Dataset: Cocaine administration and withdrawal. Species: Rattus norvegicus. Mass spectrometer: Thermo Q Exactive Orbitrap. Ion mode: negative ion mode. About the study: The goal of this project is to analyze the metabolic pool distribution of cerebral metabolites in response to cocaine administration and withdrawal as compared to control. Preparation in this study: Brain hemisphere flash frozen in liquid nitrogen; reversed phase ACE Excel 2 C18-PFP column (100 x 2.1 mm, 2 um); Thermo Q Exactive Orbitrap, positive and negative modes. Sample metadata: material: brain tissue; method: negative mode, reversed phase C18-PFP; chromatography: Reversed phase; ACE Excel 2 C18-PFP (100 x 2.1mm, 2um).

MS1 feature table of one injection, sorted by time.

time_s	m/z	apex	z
48	549.0	7.0e4	1
49	389.1	1.1e5	1
50	196.1	5.2e4	-
50	197.0	4.4e4	1
51	116.0	5.9e5	1
51	222.1	4.7e4	1
51	179.0	1.3e5	1
51	665.1	9.0e5	1
52	304.1	1.2e5	1
52	817.0	9.3e4	1
53	151.0	3.5e5	1
53	382.1	3.4e5	1
53	533.9	7.6e4	1
54	415.2	2.3e5	1
55	665.1	7.1e5	1
56	196.0	7.1e4	-
56	862.1	4.9e4	1
57	201.2	4.8e4	1
57	283.1	1.2e5	1
58	305.0	8.8e4	1
58	366.2	4.8e4	1
59	363.0	5.0e4	1
60	181.0	1.4e5	1
60	192.0	7.3e4	-
60	111.0	4.5e4	-
62	827.1	1.2e6	1
62	755.1	1.6e5	1
62	377.2	5.5e4	1
62	151.0	5.2e5	1
62	979.0	1.3e5	1
62	397.1	4.2e4	1
63	148.0	1.7e5	1
63	357.1	5.9e4	1
63	405.1	4.1e4	1
65	183.0	5.0e4	-
65	122.0	4.6e4	1
68	346.1	7.9e4	1
71	989.1	1.2e6	1
71	135.0	6.3e4	1
72	168.0	8.3e4	1
75	223.1	1.2e5	1
76	242.1	9.9e4	1
80	236.0	9.5e4	1
80	738.0	4.7e4	-
80	656.3	4.4e4	1
80	130.0	5.6e5	1
80	737.3	1.3e5	1
81	818.4	3.5e5	1
81	278.1	3.3e5	1
81	557.1	1.9e5	1
82	899.4	3.5e5	1
82	980.4	2.5e5	1
82	318.0	8.5e4	1
83	521.9	1.7e5	1
83	243.0	1.4e6	1
83	133.0	7.4e5	1
83	487.0	5.5e5	1
83	111.0	3.5e5	-
83	377.1	6.5e4	1
83	289.0	5.5e4	1
84	130.1	7.9e5	1
84	374.0	7.8e4	1
84	393.2	7.7e4	1
84	344.1	4.5e4	1
85	461.9	8.9e4	1
85	310.0	5.9e4	1
86	218.1	1.4e6	1
86	437.0	3.5e5	1
86	476.1	3.9e4	1
86	257.1	8.7e4	1
86	232.0	5.5e4	1
87	501.2	4.3e4	1
87	384.1	8.0e4	1
88	247.1	1.0e5	1
89	443.2	2.8e5	1
89	314.2	5.6e4	1
91	811.1	5.5e4	1
92	405.1	3.4e5	1
92	567.2	4.6e4	-
92	673.1	1.4e5	1
92	267.1	3.1e6	1
92	535.0	4.4e5	1
92	802.8	3.0e5	1
92	275.1	1.2e5	1
92	802.3	6.4e4	-
93	429.1	1.3e5	1
93	697.0	7.6e4	1
94	283.1	1.6e5	-
94	380.2	1.9e5	1
94	761.1	4.6e4	1
95	170.0	1.0e5	1
95	282.1	7.9e5	-
95	565.1	8.8e4	1
95	848.0	6.1e4	1
96	412.1	8.1e4	1
96	203.1	6.9e4	1
98	344.0	5.5e4	1
98	274.1	8.2e4	1
99	210.1	1.6e5	1
100	176.0	4.4e4	1
